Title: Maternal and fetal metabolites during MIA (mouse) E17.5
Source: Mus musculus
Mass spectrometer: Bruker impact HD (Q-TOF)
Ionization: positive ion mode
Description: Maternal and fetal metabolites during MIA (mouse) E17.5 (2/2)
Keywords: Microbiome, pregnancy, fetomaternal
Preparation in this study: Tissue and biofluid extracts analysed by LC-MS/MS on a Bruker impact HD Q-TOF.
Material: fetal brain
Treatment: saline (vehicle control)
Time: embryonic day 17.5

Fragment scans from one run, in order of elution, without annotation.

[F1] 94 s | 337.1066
m/z,relative abundance
174.0620,11.4
178.0085,12.2
234.1535,12.5
246.9444,11.8
248.1434,12.5
250.8527,11.1
289.0277,11.1
295.9134,10.7
333.1778,16.2
337.1095,100.0

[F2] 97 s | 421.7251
m/z,relative abundance
86.0962,46.9
87.0537,13.8
129.1018,12.9
148.0633,15.8
179.0477,13.2
255.1523,14.5
272.1524,11.4
272.1747,20.1
308.0959,37.4
421.7277,100.0

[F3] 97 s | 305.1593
m/z,relative abundance
113.0652,15.9
148.0523,14.2
154.1312,12.2
181.9843,15.0
191.0518,18.7
257.0120,13.4
265.0042,12.6
284.1224,13.4
287.0882,13.0
305.1566,100.0

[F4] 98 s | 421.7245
m/z,relative abundance
84.0455,20.6
86.0982,94.3
113.0605,36.8
148.0608,34.0
233.0740,30.4
255.1493,30.0
308.0905,53.4
402.2144,31.6
420.1470,23.1
421.7276,100.0

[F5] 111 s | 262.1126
m/z,relative abundance
86.9888,10.2
98.0150,10.9
123.0304,10.9
131.9742,10.2
132.0132,25.4
167.0611,22.3
184.0789,10.2
216.1043,9.8
245.0858,45.3
262.1109,100.0

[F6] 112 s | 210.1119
m/z,relative abundance
84.0821,14.2
126.0409,6.1
131.0041,6.9
142.9852,14.2
145.9938,4.6
188.0503,13.8
193.1233,6.9
195.1288,7.7
204.9439,10.3
210.1100,100.0

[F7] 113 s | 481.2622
m/z,relative abundance
86.0968,18.2
120.0807,15.9
129.1032,14.8
177.0561,14.8
205.0529,13.6
216.1382,13.1
248.0997,17.0
351.1196,20.5
478.2434,13.6
481.2630,100.0

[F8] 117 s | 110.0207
m/z,relative abundance
77.9971,25.4
86.0076,31.5
87.0045,100.0
96.0028,24.4
99.0158,20.3
106.0143,13.7
108.0184,16.7

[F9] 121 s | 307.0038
m/z,relative abundance
121.0373,16.7
131.0780,15.3
165.9640,14.3
179.0498,12.8
219.1910,16.3
251.9364,12.3
269.0668,16.3
305.0965,12.3
305.1342,12.8
307.0024,100.0

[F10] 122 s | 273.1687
m/z,relative abundance
137.0528,12.5
172.1242,9.1
209.0452,8.7
231.0751,9.9
246.9496,7.2
248.9904,8.4
259.0972,9.5
263.9776,17.9
266.9070,7.2
273.1686,100.0

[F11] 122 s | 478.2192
m/z,relative abundance
153.1259,25.9
169.1220,19.0
179.0460,13.3
246.1155,13.0
331.1707,27.4
349.1851,31.4
350.1878,13.3
403.1861,26.5
460.2100,15.6
478.2230,100.0

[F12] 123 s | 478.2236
m/z,relative abundance
84.0449,18.4
129.0726,29.4
153.1297,25.7
162.0246,20.8
177.0346,31.0
230.0415,17.6
308.0975,18.0
349.1740,23.3
403.1888,23.3
478.2209,100.0

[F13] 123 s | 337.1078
m/z,relative abundance
127.0424,10.7
151.1140,9.3
176.1035,12.5
186.0901,8.6
259.1588,12.1
274.0781,10.7
274.9214,10.4
320.0158,11.8
335.1346,18.2
337.1063,100.0

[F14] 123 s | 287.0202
m/z,relative abundance
92.0469,13.2
108.0459,33.5
123.0094,9.4
156.0127,100.0
158.0080,10.6
186.1471,8.7
226.1252,10.6
285.0233,38.5
285.1349,12.5
287.0179,21.7

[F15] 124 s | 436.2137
m/z,relative abundance
116.0189,13.1
130.0521,25.7
132.0936,10.7
162.0238,70.8
163.0278,15.6
187.1164,21.3
290.1425,27.6
291.1536,15.3
307.1712,74.9
436.2177,100.0

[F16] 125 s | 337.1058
m/z,relative abundance
132.9730,8.1
157.0987,6.3
188.0419,6.6
231.9071,7.6
234.8272,7.1
275.7206,9.1
283.1554,6.6
317.0369,8.1
335.2845,9.6
337.1046,100.0

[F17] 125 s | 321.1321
m/z,relative abundance
124.9896,12.3
144.0168,9.8
158.9886,9.5
168.9816,9.8
220.0126,13.7
226.9702,9.1
266.0437,11.6
285.8838,9.8
319.2271,10.5
321.1299,100.0

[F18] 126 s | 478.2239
m/z,relative abundance
153.1306,65.8
162.0228,17.1
177.0329,30.5
246.1521,14.1
308.0999,13.9
331.1636,12.1
333.1155,12.3
349.1799,86.3
403.1860,12.5
478.2234,100.0

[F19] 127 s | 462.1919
m/z,relative abundance
131.0392,4.9
137.0858,3.9
162.0225,8.5
177.0343,24.6
179.0506,6.4
230.1249,9.5
298.7894,3.5
333.1414,5.9
387.1574,9.0
462.1904,100.0

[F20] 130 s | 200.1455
m/z,relative abundance
128.0271,2.5
147.1062,2.3
153.9499,3.1
155.0364,5.2
158.9670,2.5
170.0982,14.2
171.1044,5.5
185.1196,2.4
189.0949,3.3
200.1444,100.0

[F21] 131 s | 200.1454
m/z,relative abundance
84.0543,5.0
137.9981,5.5
141.1151,4.1
146.9609,5.0
158.1112,6.4
158.9488,5.5
170.1025,14.2
171.1072,11.5
176.9708,9.6
200.1460,100.0

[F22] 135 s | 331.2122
m/z,relative abundance
149.0575,11.4
223.0354,6.5
273.9843,6.0
276.2400,4.9
287.0199,5.1
289.1124,6.5
291.0816,5.1
295.2430,5.1
329.1911,22.4
331.2101,100.0

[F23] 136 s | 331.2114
m/z,relative abundance
118.0893,23.5
125.0992,30.9
149.0602,88.2
157.1346,24.3
194.0383,23.5
206.1342,25.7
222.9312,28.7
251.9863,30.9
313.1778,25.0
329.1947,100.0

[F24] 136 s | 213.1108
m/z,relative abundance
131.9293,3.5
143.9968,16.4
166.1209,6.5
167.0721,8.2
170.9589,9.1
195.1206,10.3
201.1946,9.7
203.0741,9.1
210.9339,6.5
213.1118,100.0

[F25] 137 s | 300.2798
m/z,relative abundance
85.0351,9.6
91.0446,7.7
140.1055,7.7
140.1449,25.1
147.0471,6.5
154.9905,6.5
235.1689,9.3
261.1770,12.2
298.2969,7.7
300.2799,100.0

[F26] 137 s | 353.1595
m/z,relative abundance
116.0773,5.3
123.0611,7.0
135.0445,4.5
195.0486,6.5
240.9613,5.5
331.0197,4.3
351.1246,4.5
351.1828,6.8
351.6565,4.6
353.1585,100.0

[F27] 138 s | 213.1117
m/z,relative abundance
135.0481,8.9
143.9931,11.6
163.1481,7.9
165.0088,5.9
177.0305,5.7
185.0220,8.3
186.0541,6.9
203.0803,6.3
207.0108,6.5
213.1129,100.0

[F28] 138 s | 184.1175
m/z,relative abundance
97.9686,31.9
113.9629,22.7
141.9599,50.7
143.0890,26.6
156.1375,73.4
159.9711,51.2
161.0984,100.0
179.1135,58.0
181.1235,22.7
184.1183,97.6

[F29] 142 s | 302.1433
m/z,relative abundance
129.0723,18.6
132.0133,18.6
135.0795,20.8
187.0475,19.7
243.0727,20.8
246.1183,86.3
247.1206,26.8
258.1165,18.6
278.0801,19.1
302.1427,100.0

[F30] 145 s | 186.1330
m/z,relative abundance
117.9526,11.1
133.0533,12.6
148.0885,12.6
157.0896,12.3
161.9694,16.5
163.1143,100.0
167.0278,13.2
174.1821,12.0
181.1260,38.3
186.1348,41.6

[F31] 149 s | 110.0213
m/z,relative abundance
87.0054,100.0
95.0280,16.8
96.0084,75.7
98.0289,37.4

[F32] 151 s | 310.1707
m/z,relative abundance
120.0080,5.2
138.0240,75.5
163.1166,2.8
172.1406,3.2
180.0352,4.8
198.0452,79.1
199.0513,3.9
200.0438,3.8
269.0900,2.7
310.1694,100.0

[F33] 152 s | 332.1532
m/z,relative abundance
105.0348,7.6
121.0126,5.3
149.0575,13.1
160.0060,29.4
160.0620,5.9
220.0300,10.0
235.1201,6.1
236.1057,5.5
330.2256,8.9
332.1525,100.0

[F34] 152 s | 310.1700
m/z,relative abundance
132.0009,8.8
133.0884,10.4
138.0233,72.6
162.0209,9.4
198.0444,68.0
199.0468,18.3
203.0172,10.4
234.0569,10.7
261.1050,9.8
310.1717,100.0

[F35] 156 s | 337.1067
m/z,relative abundance
187.1965,10.9
196.0398,12.4
222.9985,10.9
264.0663,11.3
267.0589,10.2
275.1025,10.2
309.0752,17.3
325.0428,12.0
335.2128,14.7
337.1034,100.0

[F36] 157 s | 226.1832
m/z,relative abundance
123.1145,13.5
151.0670,14.9
163.1478,14.2
178.9805,9.8
180.1818,10.9
181.1593,13.8
191.1482,9.5
199.1871,10.5
213.0983,15.3
226.1812,100.0

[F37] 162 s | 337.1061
m/z,relative abundance
162.0490,9.4
164.0555,8.2
174.0117,10.2
185.7966,10.2
210.0835,9.1
273.9846,8.5
335.1537,15.3
335.1805,12.2
335.2257,9.4
337.1044,100.0

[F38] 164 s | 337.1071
m/z,relative abundance
99.9912,15.9
177.0913,11.7
206.1988,10.4
225.0166,11.0
233.1583,26.6
244.9919,9.7
279.9984,9.4
318.2171,9.4
335.2208,10.7
337.1047,100.0

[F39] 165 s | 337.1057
m/z,relative abundance
159.0852,15.5
161.0136,15.0
192.9165,15.5
223.9719,17.3
267.9940,16.4
289.1547,17.7
290.9565,15.5
315.0296,14.6
335.2229,47.7
337.1096,100.0

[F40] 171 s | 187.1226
m/z,relative abundance
113.9633,7.6
146.1123,8.8
155.1056,15.9
156.0349,8.5
164.8424,10.1
171.0336,7.9
173.1158,13.1
181.0119,7.9
181.1151,10.4
187.1228,100.0

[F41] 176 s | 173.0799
m/z,relative abundance
83.0201,12.9
95.0883,11.1
122.0176,17.0
125.9873,11.1
148.9968,12.5
149.9392,19.2
150.0152,38.7
151.9345,12.5
153.9659,15.5
173.0815,100.0

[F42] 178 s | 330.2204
m/z,relative abundance
113.0603,100.0
121.1058,8.7
149.0782,7.8
150.0720,8.1
243.0065,8.3
276.2346,9.5
294.2419,10.1
302.9007,7.8
328.1406,7.2
330.2243,30.6

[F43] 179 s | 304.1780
m/z,relative abundance
113.0607,100.0
114.0641,7.7
162.1402,5.8
181.0494,6.3
200.1653,11.4
216.1382,7.8
257.9503,5.8
287.1454,6.7
302.2260,8.5
302.2734,9.0

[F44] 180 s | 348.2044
m/z,relative abundance
113.0607,100.0
114.0641,8.4
145.1053,6.9
146.8622,10.7
184.9086,6.9
190.1593,6.6
190.9628,9.5
204.1181,7.4
328.2104,6.6
331.1944,8.2

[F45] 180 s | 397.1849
m/z,relative abundance
179.0550,15.1
220.9771,19.6
330.9385,15.5
336.1290,15.5
341.1586,13.7
366.2404,16.9
371.2060,17.3
384.9396,13.2
395.3151,22.8
397.1834,100.0

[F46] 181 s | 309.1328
m/z,relative abundance
100.1144,7.0
145.0215,4.1
186.1493,5.3
203.0923,3.8
211.9931,4.0
223.1320,3.8
285.1502,4.1
288.1520,4.8
307.1049,6.1
309.1328,100.0

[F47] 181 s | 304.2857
m/z,relative abundance
105.0545,19.8
113.0212,8.2
113.0626,25.2
256.0034,11.9
256.2646,14.1
257.0151,19.3
262.9883,7.9
287.1581,8.4
302.2639,9.9
304.2899,100.0

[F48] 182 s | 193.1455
m/z,relative abundance
82.0637,16.9
83.0727,100.0
120.0522,19.2
122.1004,12.3
135.0464,15.0
138.0727,13.1
138.1296,20.8
150.9378,12.7
166.0100,12.7
183.0120,10.8

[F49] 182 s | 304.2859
m/z,relative abundance
93.0679,9.7
102.0424,11.1
123.0849,10.8
157.0740,11.1
207.0528,10.4
207.9972,9.7
215.1286,10.4
219.0761,12.5
221.1081,11.5
304.2896,100.0

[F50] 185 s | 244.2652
m/z,relative abundance
135.0078,7.9
142.0341,6.7
168.9857,10.9
189.0044,16.9
189.0465,9.0
198.9946,7.5
206.0691,12.7
225.1612,7.1
229.1438,10.5
244.2630,100.0

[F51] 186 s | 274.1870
m/z,relative abundance
133.0609,8.6
190.9487,9.1
206.0682,8.6
224.0232,8.3
228.1824,11.3
234.0864,8.6
244.0801,8.0
255.2398,16.6
257.1638,15.6
274.1859,100.0

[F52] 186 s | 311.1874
m/z,relative abundance
162.9882,15.8
191.1087,17.9
209.1179,100.0
210.1255,26.5
237.1178,72.5
238.1167,22.0
255.1362,16.1
293.1832,18.6
309.1284,13.4
311.1834,59.1

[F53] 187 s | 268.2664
m/z,relative abundance
86.0611,34.7
137.0668,14.1
151.1210,15.6
185.0233,17.6
203.1452,17.6
236.0777,19.6
252.1215,18.1
258.0606,18.6
259.0880,17.6
268.2665,100.0

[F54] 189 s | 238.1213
m/z,relative abundance
99.0837,10.2
149.9927,11.3
191.0048,10.2
203.1450,14.2
218.1145,10.5
219.1736,26.5
220.1792,17.6
227.1092,22.6
236.1201,100.0
238.1207,40.4

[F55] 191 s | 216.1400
m/z,relative abundance
84.0800,10.0
133.9199,7.8
159.0970,10.0
174.1000,7.8
187.1451,7.5
189.1177,9.0
194.1171,13.4
198.1341,20.9
201.1450,10.3
216.1416,100.0

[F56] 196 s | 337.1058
m/z,relative abundance
145.1034,7.2
167.0231,7.2
177.0405,7.4
187.0179,6.9
192.9978,7.2
225.0334,7.9
314.1576,9.0
319.2839,9.5
335.1927,10.8
337.1049,100.0

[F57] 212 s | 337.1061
m/z,relative abundance
126.0216,37.9
142.0489,7.3
186.9825,7.6
206.0749,8.4
206.9711,8.4
223.0358,7.6
263.0038,7.6
273.1122,8.1
335.2278,19.9
337.1044,100.0

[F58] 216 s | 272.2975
m/z,relative abundance
83.0881,10.3
104.1120,8.3
135.0804,10.5
139.0334,8.3
149.1329,7.8
179.1428,12.7
210.9489,7.6
218.9631,8.1
240.1094,12.7
272.2990,100.0

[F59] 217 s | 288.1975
m/z,relative abundance
86.0635,48.7
149.1288,52.7
167.1484,71.6
184.0701,63.5
214.1553,50.0
242.1946,86.5
257.1077,55.4
260.2012,58.1
286.2778,100.0
288.1958,67.6

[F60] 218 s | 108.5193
m/z,relative abundance
87.0000,51.0
96.0114,100.0
100.9437,41.2
105.0165,86.3

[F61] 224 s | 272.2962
m/z,relative abundance
151.0677,3.9
184.1829,5.6
194.1078,4.8
216.1799,3.9
229.1347,5.0
231.9929,3.9
235.2057,4.2
243.0936,3.8
254.2825,10.1
272.2978,100.0

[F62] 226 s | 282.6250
m/z,relative abundance
105.0730,35.6
136.9335,86.4
154.9441,100.0
172.9541,45.8
187.0440,27.1
190.9628,41.5
202.9901,25.4
212.9929,29.7
228.9803,43.2
269.0109,29.7

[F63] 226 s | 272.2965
m/z,relative abundance
136.9323,25.5
154.9446,28.7
179.1585,8.9
190.9655,8.1
204.8949,7.5
215.1736,6.7
228.0703,7.7
228.9779,29.9
236.1207,10.9
272.2933,100.0

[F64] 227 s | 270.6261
m/z,relative abundance
86.0083,42.0
105.0711,25.0
136.1114,24.0
136.9319,100.0
154.9420,33.0
190.9628,35.0
198.0570,29.0
198.1310,25.0
241.1483,66.0
242.1505,91.0

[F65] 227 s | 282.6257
m/z,relative abundance
109.1070,73.5
118.9230,69.4
151.9816,67.3
154.9441,87.7
190.9643,100.0
192.9557,93.9
210.9647,77.5
212.9663,69.4
228.9805,83.7
249.0857,91.8

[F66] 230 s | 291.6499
m/z,relative abundance
104.1060,77.9
125.0017,50.0
131.0019,67.6
136.9294,100.0
154.9435,48.5
185.0787,54.4
240.1059,63.2
246.9893,47.1
256.9891,48.5
273.0851,54.4

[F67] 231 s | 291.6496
m/z,relative abundance
136.9284,34.4
150.0414,34.4
154.9429,44.4
184.0782,100.0
204.0528,26.3
224.0699,35.4
227.9533,30.3
240.1043,29.3
246.0349,26.3
276.1707,52.5

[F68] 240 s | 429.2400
m/z,relative abundance
113.8614,6.8
244.2808,7.8
269.0055,6.1
286.0617,6.3
330.2777,9.1
331.2948,7.0
393.2637,93.7
394.2702,23.3
423.7583,6.3
429.2386,100.0

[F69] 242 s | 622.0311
m/z,relative abundance
247.9323,8.0
272.9370,5.4
274.9336,7.0
361.2755,6.9
455.9861,5.3
475.9972,5.3
477.9915,6.5
540.0063,11.6
556.2229,5.1
622.0291,100.0

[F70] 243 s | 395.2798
m/z,relative abundance
132.0850,3.1
193.0393,2.8
261.9738,2.7
279.2222,2.6
280.2420,2.6
285.2408,3.1
349.1505,2.3
350.2213,3.1
353.1664,2.3
395.2791,100.0

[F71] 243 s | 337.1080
m/z,relative abundance
149.0130,8.4
156.0384,10.1
173.0630,9.8
180.9464,10.4
204.0728,10.4
205.0870,9.4
233.1034,8.4
251.1896,14.5
335.2013,12.8
337.1080,100.0

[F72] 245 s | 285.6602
m/z,relative abundance
104.1076,40.0
136.9373,60.0
174.0197,40.0
184.0739,100.0
224.1193,38.0
240.1026,60.0
268.1572,38.0
270.1894,66.0
276.8497,42.0
279.8662,47.0

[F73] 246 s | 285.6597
m/z,relative abundance
113.0670,59.3
130.9989,50.6
136.9335,61.7
198.1332,44.4
216.9771,53.1
228.9786,65.4
267.8499,55.6
268.1639,51.9
270.1861,81.5
277.1556,100.0

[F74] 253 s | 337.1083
m/z,relative abundance
133.0641,13.0
170.0660,10.5
218.9973,11.9
237.1064,13.0
256.0576,13.0
283.2132,11.2
284.0086,11.6
290.2076,10.5
335.3092,11.6
337.1034,100.0

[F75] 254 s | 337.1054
m/z,relative abundance
136.0599,76.8
153.0921,51.8
204.0584,55.3
221.1137,57.1
247.9878,53.6
258.1257,51.8
267.1245,53.6
277.1375,60.7
320.8761,51.8
335.2336,100.0

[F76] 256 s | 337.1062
m/z,relative abundance
159.0362,8.2
169.9996,10.4
179.1397,10.1
187.0903,8.4
204.9459,8.7
293.0783,7.9
303.2305,8.4
316.0984,8.2
335.2223,12.8
337.1060,100.0

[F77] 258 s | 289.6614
m/z,relative abundance
135.1142,43.8
181.0567,43.8
194.1070,57.5
214.9429,43.8
218.8624,47.9
240.1012,100.0
240.9651,56.2
247.2336,53.4
272.1997,90.4
288.1043,52.1

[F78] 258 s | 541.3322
m/z,relative abundance
86.0959,9.9
104.1079,53.0
146.9832,17.2
184.0743,18.4
339.2932,7.3
475.2153,7.8
485.2637,78.6
486.2683,15.5
504.3484,6.7
541.3308,100.0

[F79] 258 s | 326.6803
m/z,relative abundance
131.0034,24.8
162.9514,10.6
184.0750,46.6
278.1706,10.6
281.1558,41.5
290.1622,100.0
291.1579,15.4
294.1209,10.9
310.1711,11.3
326.6791,19.0

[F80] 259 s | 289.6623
m/z,relative abundance
148.1110,57.3
164.1068,44.9
184.0743,74.2
198.9658,59.6
199.9782,54.0
201.9354,46.1
214.9496,64.1
255.9999,100.0
272.2007,54.0
273.2063,47.2

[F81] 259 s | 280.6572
m/z,relative abundance
104.1110,27.3
154.9408,40.2
158.0416,50.2
167.0456,21.1
172.9552,30.6
184.0776,100.0
198.9677,38.7
228.9828,29.2
240.1029,25.8
246.9833,24.9

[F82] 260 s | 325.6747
m/z,relative abundance
104.1090,98.6
159.9967,44.6
184.0753,78.4
210.9725,40.6
235.2075,41.9
244.0311,47.3
256.1081,43.2
281.1755,48.7
290.1652,100.0
301.1700,40.6

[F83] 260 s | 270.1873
m/z,relative abundance
121.1022,27.1
170.9182,33.3
178.1255,100.0
193.1501,69.8
194.9929,24.8
201.0444,25.6
203.9901,37.2
218.9596,31.8
226.1213,23.3
230.1550,24.0

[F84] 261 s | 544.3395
m/z,relative abundance
104.1092,18.6
146.9825,7.7
184.0743,8.5
485.2646,43.1
486.2689,9.3
541.2929,6.1
541.3282,19.1
541.8240,13.7
542.3355,7.2
544.3368,100.0

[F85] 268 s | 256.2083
m/z,relative abundance
132.9756,9.6
148.0667,8.9
161.9982,7.6
167.0242,8.9
182.0720,8.3
188.9302,10.2
199.1390,8.9
219.9788,8.6
226.1668,15.3
256.2082,100.0

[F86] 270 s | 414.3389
m/z,relative abundance
117.0717,18.5
131.0868,16.7
273.8878,10.8
319.2046,14.5
337.2042,22.3
352.2892,10.8
355.2661,21.5
392.7807,13.7
397.1990,9.9
414.3347,100.0

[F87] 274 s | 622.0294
m/z,relative abundance
184.0753,5.4
274.9404,8.3
304.7831,5.6
321.2438,24.2
322.2432,5.6
351.9607,9.6
394.9712,5.8
540.0093,5.5
620.4514,7.1
622.0255,100.0

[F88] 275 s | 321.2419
m/z,relative abundance
101.0260,8.9
154.0366,9.2
158.1047,8.6
198.9629,8.6
221.1282,9.7
270.1234,10.9
279.0773,9.2
285.0979,12.0
319.1801,10.6
321.2424,100.0

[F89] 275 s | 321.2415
m/z,relative abundance
111.1150,9.2
138.9892,9.9
154.9457,9.6
172.9515,18.0
263.2417,9.6
287.1223,9.6
313.0636,10.3
319.1020,10.3
319.2313,25.7
321.2405,100.0

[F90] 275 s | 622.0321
m/z,relative abundance
245.9433,5.1
248.9166,7.1
283.0205,7.9
321.2456,16.0
331.9589,5.1
341.3004,6.0
342.2912,5.0
540.0098,5.1
558.0344,4.8
622.0280,100.0

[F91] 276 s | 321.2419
m/z,relative abundance
214.0389,11.4
225.9893,8.2
247.1308,8.2
301.1473,13.9
303.2263,8.8
305.2581,9.5
308.0305,20.2
319.2002,8.8
319.2323,15.8
321.2409,100.0

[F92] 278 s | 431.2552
m/z,relative abundance
95.0864,8.4
168.9755,7.3
246.0468,8.4
255.0145,7.6
299.0089,7.8
337.2030,16.7
367.1007,8.9
395.2769,66.8
396.2831,12.4
431.2553,100.0

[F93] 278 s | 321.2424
m/z,relative abundance
85.1036,11.4
95.0838,11.4
101.0161,9.8
106.0642,10.2
118.9231,11.4
192.1213,12.2
200.9958,10.2
319.2024,20.0
319.2261,36.5
321.2424,100.0

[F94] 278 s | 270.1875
m/z,relative abundance
130.0679,5.9
167.0740,5.9
172.1134,6.1
184.1137,12.6
185.1220,5.2
200.1462,21.8
214.1602,11.8
242.1921,54.3
243.1975,8.8
270.1878,100.0

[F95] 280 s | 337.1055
m/z,relative abundance
95.0869,27.3
165.1304,14.3
251.1251,16.5
262.2198,13.0
279.2285,13.9
279.7141,13.9
297.0648,13.0
319.2178,25.5
335.1868,21.6
337.1056,100.0

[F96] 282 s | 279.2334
m/z,relative abundance
81.0693,11.8
97.0963,12.5
109.0979,20.5
123.1209,14.5
149.0264,100.0
205.0926,12.5
256.0002,14.1
257.0320,14.8
263.2422,12.9
279.2354,14.8

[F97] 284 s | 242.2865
m/z,relative abundance
101.0445,5.3
105.0160,4.6
177.9780,5.8
178.0115,6.3
191.0229,7.0
217.0353,8.5
233.0234,6.1
233.1470,4.8
242.2879,100.0

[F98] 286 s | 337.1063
m/z,relative abundance
134.9923,13.0
175.9631,12.1
204.9249,13.4
210.0341,12.1
230.9978,12.1
248.8996,12.5
270.9624,13.4
317.3743,14.3
335.0577,12.5
337.1092,100.0

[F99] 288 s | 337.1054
m/z,relative abundance
155.1124,8.5
161.0338,7.1
173.9669,7.8
186.0063,7.1
196.1496,12.0
226.9888,7.1
269.9318,7.6
273.0388,8.9
294.1034,7.6
337.1068,100.0

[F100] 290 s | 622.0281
m/z,relative abundance
176.9973,5.1
203.0547,4.3
265.0148,4.7
283.0189,13.4
341.2764,4.1
341.3021,7.3
413.9863,4.1
443.2512,11.2
540.0225,11.3
622.0341,100.0

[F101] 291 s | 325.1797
m/z,relative abundance
119.0876,13.4
154.9449,17.9
228.9902,19.2
229.9771,12.4
246.9913,20.8
282.1618,14.7
283.1392,13.7
292.1469,14.3
323.2299,13.4
325.1802,100.0

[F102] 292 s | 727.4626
m/z,relative abundance
178.1317,2.1
184.0720,3.1
488.2086,1.7
640.2886,1.9
641.3519,4.3
642.3450,1.9
655.3801,2.6
723.5009,2.2
724.5062,2.9
727.4620,100.0

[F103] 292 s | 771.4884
m/z,relative abundance
341.3061,5.2
377.2362,2.2
508.2965,2.2
627.5408,13.7
628.5394,6.3
629.5464,3.8
685.3755,1.9
768.5493,9.9
769.5693,2.4
771.4891,100.0

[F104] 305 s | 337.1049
m/z,relative abundance
123.0572,13.3
123.1152,14.2
128.1184,13.3
145.0767,16.1
171.1437,15.1
204.0028,17.4
245.2323,22.0
298.1335,14.7
335.2230,17.9
337.1047,100.0

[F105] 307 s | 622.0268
m/z,relative abundance
204.9775,5.6
247.9357,7.6
331.9578,6.1
351.9665,5.9
413.9753,4.6
415.9685,5.7
453.9525,4.4
540.0088,12.4
619.4472,4.4
622.0289,100.0

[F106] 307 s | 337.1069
m/z,relative abundance
156.9784,15.3
167.1466,23.7
178.1672,11.2
179.0677,12.9
199.1820,12.0
257.0163,12.5
276.1192,14.5
299.8454,19.3
315.7596,11.6
337.1096,100.0

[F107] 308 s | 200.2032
m/z,relative abundance
83.0849,7.7
164.9856,15.2
175.1122,7.0
177.0140,7.2
178.1135,7.7
178.8204,8.0
182.1936,9.0
188.0070,9.0
194.9534,8.2
200.2031,100.0

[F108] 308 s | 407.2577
m/z,relative abundance
112.9974,24.1
168.0736,15.5
169.0264,100.0
304.6672,15.1
343.7394,11.3
360.0045,19.3
386.0032,10.9
388.2334,10.9
405.2229,20.8
407.2551,54.0

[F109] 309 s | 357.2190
m/z,relative abundance
81.0715,11.3
207.1718,12.8
284.8106,16.6
319.2086,10.5
319.7178,10.2
321.2408,100.0
322.2488,16.9
355.2220,29.4
355.2852,20.9
357.2144,53.8

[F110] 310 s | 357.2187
m/z,relative abundance
83.0836,7.6
258.2168,5.7
272.1396,5.4
288.1209,6.3
318.2362,13.2
319.2487,11.8
321.2388,100.0
322.2490,19.2
355.2135,34.5
357.2187,92.8

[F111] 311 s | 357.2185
m/z,relative abundance
143.0986,9.8
155.1024,9.0
272.9873,10.5
319.2445,8.8
321.2410,60.2
322.2492,23.6
327.2474,9.8
337.9607,9.3
355.2144,29.3
357.2189,100.0

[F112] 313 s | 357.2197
m/z,relative abundance
134.0714,9.7
210.1416,8.7
246.2453,8.2
256.1364,9.5
282.9198,9.0
321.2425,76.4
322.2478,21.4
327.2386,8.7
355.2835,10.7
357.2234,100.0

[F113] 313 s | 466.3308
m/z,relative abundance
294.3182,39.9
312.3276,13.8
337.1981,8.6
355.2140,32.3
373.2319,6.7
392.2953,7.7
463.3055,15.2
464.3053,16.6
464.3531,6.9
466.3274,100.0

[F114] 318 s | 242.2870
m/z,relative abundance
85.1046,6.0
171.0515,6.5
177.0343,11.7
183.0142,5.7
200.2052,5.1
229.9852,8.7
233.9257,4.9
242.2858,100.0

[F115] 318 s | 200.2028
m/z,relative abundance
80.9538,13.8
82.9478,10.3
123.1176,8.9
138.9258,18.4
161.9854,10.3
176.9738,4.3
182.1981,12.4
194.0785,9.9
196.1234,10.6
200.2054,100.0

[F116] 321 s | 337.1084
m/z,relative abundance
109.1081,14.2
113.0731,11.0
133.1011,10.3
177.1649,13.5
223.0225,15.2
235.0826,10.0
245.2262,12.6
263.2485,15.8
295.2429,11.9
337.1075,100.0

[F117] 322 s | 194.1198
m/z,relative abundance
128.9856,5.2
135.0461,52.6
165.0101,10.0
174.9950,10.0
184.9917,8.7
188.9577,12.6
194.1186,100.0

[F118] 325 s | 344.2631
m/z,relative abundance
150.8985,10.0
200.0168,12.6
214.9737,17.5
239.2435,10.4
265.9825,13.8
282.1145,14.5
283.2736,16.0
289.9732,10.0
342.3343,16.4
344.2639,100.0
